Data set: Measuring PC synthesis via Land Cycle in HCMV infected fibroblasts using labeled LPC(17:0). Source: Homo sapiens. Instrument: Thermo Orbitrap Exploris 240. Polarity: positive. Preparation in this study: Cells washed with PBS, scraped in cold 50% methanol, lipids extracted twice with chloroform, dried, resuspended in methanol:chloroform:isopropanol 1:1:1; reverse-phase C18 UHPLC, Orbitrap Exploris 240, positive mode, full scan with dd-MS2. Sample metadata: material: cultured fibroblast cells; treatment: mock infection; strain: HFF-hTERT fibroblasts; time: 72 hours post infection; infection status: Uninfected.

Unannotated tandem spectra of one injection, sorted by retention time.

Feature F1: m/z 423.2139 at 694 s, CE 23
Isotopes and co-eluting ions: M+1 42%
mz:89.0597 ab:4, mz:115.0640 ab:2, mz:136.9369 ab:2, mz:141.8213 ab:2, mz:193.0814 ab:1, mz:270.2355 ab:2, mz:337.0707 ab:2, mz:375.8547 ab:2, mz:380.0937 ab:2, mz:423.2138 ab:100

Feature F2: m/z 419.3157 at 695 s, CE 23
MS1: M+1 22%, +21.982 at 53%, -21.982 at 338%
mz:71.9813 ab:43, mz:235.1121 ab:54, mz:279.0995 ab:58, mz:326.2339 ab:46, mz:328.8820 ab:49, mz:353.8630 ab:47, mz:363.1718 ab:100

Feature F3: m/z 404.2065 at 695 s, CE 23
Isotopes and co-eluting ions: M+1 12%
mz:56.2186 ab:82, mz:193.4670 ab:90, mz:257.0836 ab:100

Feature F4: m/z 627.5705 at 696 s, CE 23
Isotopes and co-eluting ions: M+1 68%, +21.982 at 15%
mz:81.8721 ab:5, mz:101.9308 ab:5, mz:126.0499 ab:5, mz:161.0595 ab:57, mz:179.0703 ab:100, mz:184.7832 ab:6, mz:264.0342 ab:5, mz:277.7850 ab:4, mz:338.1241 ab:5, mz:345.7678 ab:5, mz:349.7703 ab:5, mz:589.8118 ab:5

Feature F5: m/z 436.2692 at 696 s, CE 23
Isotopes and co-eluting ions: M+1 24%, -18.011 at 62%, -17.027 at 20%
mz:136.1825 ab:83, mz:185.2367 ab:73, mz:265.2377 ab:73, mz:280.1077 ab:100, mz:320.7772 ab:71, mz:330.9763 ab:75, mz:336.9579 ab:72, mz:346.9940 ab:85, mz:359.8434 ab:82

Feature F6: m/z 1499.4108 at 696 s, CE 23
mz:221.0846 ab:93, mz:225.0434 ab:72, mz:239.0952 ab:39, mz:281.0507 ab:51, mz:295.1025 ab:40, mz:299.0627 ab:82, mz:341.0184 ab:35, mz:355.0696 ab:100, mz:356.0716 ab:44, mz:357.0676 ab:46, mz:359.0283 ab:34, mz:429.0892 ab:63, mz:430.0891 ab:37, mz:1271.7784 ab:32

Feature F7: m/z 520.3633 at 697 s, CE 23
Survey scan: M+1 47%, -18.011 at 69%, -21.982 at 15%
mz:160.0312 ab:100, mz:175.9663 ab:76, mz:181.9825 ab:76, mz:203.0701 ab:87, mz:217.9717 ab:79, mz:222.2470 ab:76, mz:392.0052 ab:77, mz:407.2625 ab:90

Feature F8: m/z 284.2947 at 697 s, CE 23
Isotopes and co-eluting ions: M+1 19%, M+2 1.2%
mz:284.2947 ab:100

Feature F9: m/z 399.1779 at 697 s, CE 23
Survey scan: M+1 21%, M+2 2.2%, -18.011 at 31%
mz:116.1068 ab:1, mz:134.1175 ab:2, mz:380.3528 ab:1, mz:381.3556 ab:1, mz:399.1777 ab:100

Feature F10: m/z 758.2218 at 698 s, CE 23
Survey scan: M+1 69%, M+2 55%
mz:184.0733 ab:41, mz:221.0837 ab:19, mz:225.0433 ab:10, mz:239.0949 ab:23, mz:281.0512 ab:36, mz:295.1044 ab:8, mz:299.0619 ab:100, mz:341.0183 ab:8, mz:355.0698 ab:47, mz:359.0285 ab:32, mz:415.0368 ab:43, mz:429.0888 ab:60, mz:503.1066 ab:48, mz:758.2224 ab:7

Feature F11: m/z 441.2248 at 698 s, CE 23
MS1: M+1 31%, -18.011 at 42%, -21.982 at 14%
mz:74.0250 ab:1, mz:127.0488 ab:1, mz:131.9228 ab:1, mz:206.9353 ab:1, mz:441.2245 ab:100

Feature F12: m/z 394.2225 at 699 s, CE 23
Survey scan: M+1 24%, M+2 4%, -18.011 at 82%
mz:97.0521 ab:78, mz:128.0679 ab:90, mz:161.0835 ab:79, mz:188.7714 ab:100, mz:318.2553 ab:91

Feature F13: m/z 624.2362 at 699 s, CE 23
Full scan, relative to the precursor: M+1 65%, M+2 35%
mz:94.0099 ab:77, mz:183.2312 ab:74, mz:248.1021 ab:78, mz:295.1025 ab:100, mz:555.1774 ab:87

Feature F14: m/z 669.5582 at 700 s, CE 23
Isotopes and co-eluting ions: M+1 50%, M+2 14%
mz:301.2136 ab:9, mz:669.5576 ab:100

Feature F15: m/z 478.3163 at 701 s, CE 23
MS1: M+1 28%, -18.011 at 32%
mz:51.9716 ab:100, mz:111.0507 ab:85, mz:149.1900 ab:92, mz:160.8529 ab:93, mz:191.1050 ab:86, mz:409.0208 ab:75

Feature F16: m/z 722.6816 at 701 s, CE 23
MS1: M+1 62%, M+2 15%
mz:84.8974 ab:90, mz:89.0337 ab:94, mz:122.1061 ab:100, mz:252.8785 ab:93, mz:259.9167 ab:92, mz:414.3413 ab:85

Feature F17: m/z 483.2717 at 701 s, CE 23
mz:73.9315 ab:31, mz:89.0597 ab:34, mz:97.0779 ab:26, mz:133.0862 ab:34, mz:160.9678 ab:31, mz:183.7971 ab:31, mz:216.8465 ab:30, mz:399.1780 ab:100, mz:467.3585 ab:62

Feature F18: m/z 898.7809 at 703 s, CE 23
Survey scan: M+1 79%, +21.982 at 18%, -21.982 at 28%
mz:137.8653 ab:3, mz:194.1849 ab:2, mz:339.2905 ab:3, mz:432.4439 ab:3, mz:514.9435 ab:3, mz:599.5020 ab:25, mz:600.5065 ab:63, mz:601.5176 ab:55, mz:602.5215 ab:100, mz:603.5306 ab:6, mz:604.5336 ab:6, mz:618.8544 ab:3, mz:882.7588 ab:7

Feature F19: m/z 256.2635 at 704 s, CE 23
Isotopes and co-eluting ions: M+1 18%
mz:256.1857 ab:1, mz:256.2632 ab:100

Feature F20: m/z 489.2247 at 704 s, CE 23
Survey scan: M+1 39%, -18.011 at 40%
mz:234.9937 ab:1, mz:377.1901 ab:3, mz:396.9726 ab:1, mz:433.2505 ab:2, mz:453.1621 ab:1, mz:489.2253 ab:100

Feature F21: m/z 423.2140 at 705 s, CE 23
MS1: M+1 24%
mz:89.0246 ab:1, mz:89.0595 ab:3, mz:92.9610 ab:2, mz:159.0401 ab:2, mz:197.8548 ab:2, mz:255.2095 ab:2, mz:283.7120 ab:2, mz:309.3144 ab:1, mz:423.2138 ab:100

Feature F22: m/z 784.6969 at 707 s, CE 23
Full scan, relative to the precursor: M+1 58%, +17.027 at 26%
mz:88.1122 ab:90, mz:184.0735 ab:70, mz:207.9984 ab:100, mz:210.1156 ab:33, mz:326.8200 ab:28, mz:346.0704 ab:26, mz:377.0201 ab:27, mz:653.5938 ab:26

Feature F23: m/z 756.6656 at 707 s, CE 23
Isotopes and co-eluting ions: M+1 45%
mz:112.0427 ab:58, mz:184.0741 ab:98, mz:201.0167 ab:64, mz:202.0657 ab:100, mz:299.9104 ab:58, mz:356.4221 ab:49, mz:377.0881 ab:60, mz:447.0042 ab:58, mz:678.7912 ab:64

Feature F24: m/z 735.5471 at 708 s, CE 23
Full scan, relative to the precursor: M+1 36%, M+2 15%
mz:184.0733 ab:100, mz:207.9993 ab:25, mz:237.0772 ab:23, mz:392.3458 ab:23, mz:394.4255 ab:21, mz:492.7823 ab:26, mz:589.9736 ab:26

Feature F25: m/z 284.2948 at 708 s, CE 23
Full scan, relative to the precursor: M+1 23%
mz:284.2946 ab:100

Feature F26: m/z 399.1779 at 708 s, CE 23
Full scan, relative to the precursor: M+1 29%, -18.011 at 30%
mz:116.1070 ab:1, mz:134.1174 ab:2, mz:380.3525 ab:1, mz:381.3557 ab:1, mz:399.1776 ab:100

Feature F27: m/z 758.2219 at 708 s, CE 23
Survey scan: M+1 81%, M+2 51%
mz:149.0451 ab:13, mz:167.0560 ab:8, mz:184.0733 ab:45, mz:221.0838 ab:20, mz:225.0439 ab:6, mz:239.0946 ab:22, mz:281.0510 ab:37, mz:299.0617 ab:100, mz:341.0192 ab:10, mz:355.0702 ab:42, mz:359.0284 ab:30, mz:415.0374 ab:31, mz:429.0889 ab:64, mz:503.1073 ab:55

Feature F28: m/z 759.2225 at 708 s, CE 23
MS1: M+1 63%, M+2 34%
mz:184.0732 ab:100, mz:281.0510 ab:41, mz:299.0617 ab:100, mz:300.0621 ab:61, mz:355.0693 ab:38, mz:356.0720 ab:31, mz:359.0289 ab:21, mz:360.0299 ab:27, mz:415.0356 ab:34, mz:416.0383 ab:29, mz:429.0882 ab:38, mz:430.0906 ab:38, mz:503.1064 ab:27, mz:504.1081 ab:56

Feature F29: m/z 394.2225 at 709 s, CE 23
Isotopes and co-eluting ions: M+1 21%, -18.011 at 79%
mz:53.0773 ab:86, mz:55.0791 ab:96, mz:84.0016 ab:96, mz:174.1196 ab:81, mz:210.0839 ab:82, mz:370.3741 ab:100

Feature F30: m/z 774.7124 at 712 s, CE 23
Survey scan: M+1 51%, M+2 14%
mz:102.1274 ab:67, mz:184.0736 ab:100, mz:234.2218 ab:43, mz:282.8031 ab:46, mz:361.1651 ab:54, mz:418.2670 ab:48, mz:645.5553 ab:52, mz:691.9882 ab:48
